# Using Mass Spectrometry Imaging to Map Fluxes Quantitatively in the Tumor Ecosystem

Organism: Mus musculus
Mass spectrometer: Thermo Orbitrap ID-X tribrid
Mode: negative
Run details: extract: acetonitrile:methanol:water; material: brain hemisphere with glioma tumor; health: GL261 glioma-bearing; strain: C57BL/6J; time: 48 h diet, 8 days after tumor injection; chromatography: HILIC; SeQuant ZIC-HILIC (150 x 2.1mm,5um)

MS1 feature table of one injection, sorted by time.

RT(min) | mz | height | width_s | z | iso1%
15.02 | 102.056 | 3.4e3 | 20 | - | -
15.02 | 142.051 | 2.5e3 | 60 | - | -
15.02 | 114.935 | 2.3e3 | 34 | - | -
15.02 | 116.035 | 2.1e3 | 22 | - | -
15.05 | 113.036 | 1.9e3 | 30 | - | -
15.05 | 110.025 | 1.6e3 | 64 | - | -
15.05 | 94.998 | 1.5e3 | 36 | - | -
15.08 | 105.936 | 1.1e4 | 56 | - | -
15.08 | 87.009 | 6.6e3 | 18 | - | -
15.08 | 157.123 | 5.4e3 | 52 | - | -
15.08 | 125.900 | 5.4e3 | 18 | - | -
15.08 | 93.009 | 2.5e3 | 34 | - | -
15.08 | 114.936 | 2.2e3 | 32 | - | -
15.08 | 87.045 | 2.0e3 | 36 | - | -
15.08 | 472.858 | 1.7e3 | 26 | - | -
15.08 | 91.030 | 1.7e3 | 34 | - | -
15.08 | 131.035 | 1.5e3 | 12 | - | -
15.11 | 101.024 | 2.2e4 | 34 | - | -
15.11 | 191.020 | 1.8e4 | 54 | - | -
15.11 | 173.495 | 5.2e3 | 28 | - | -
15.11 | 88.988 | 2.3e3 | 50 | - | -
15.11 | 87.003 | 2.3e3 | 38 | - | -
15.11 | 162.982 | 2.1e3 | 22 | - | -
15.15 | 95.980 | 8.3e3 | 36 | - | -
15.15 | 75.009 | 3.4e3 | 28 | - | -
15.15 | 172.958 | 3.3e3 | 22 | - | -
15.15 | 116.959 | 2.5e3 | 36 | - | -
15.15 | 746.814 | 1.7e3 | 28 | - | -
15.15 | 117.056 | 1.4e3 | 147 | - | -
15.18 | 94.993 | 2.5e4 | 12 | - | -
15.18 | 96.960 | 3.8e3 | 48 | - | -
15.18 | 90.028 | 3.4e3 | 28 | - | -
15.18 | 117.019 | 2.1e3 | 75 | - | -
15.18 | 412.848 | 1.4e3 | 63 | - | -
15.21 | 90.971 | 8.5e3 | 42 | - | -
15.21 | 144.975 | 6.2e3 | 20 | - | -
15.21 | 107.934 | 5.3e3 | 38 | - | -
15.21 | 91.040 | 4.6e3 | 22 | - | -
15.21 | 96.977 | 4.6e3 | 14 | - | -
15.21 | 127.897 | 1.9e3 | 40 | - | -
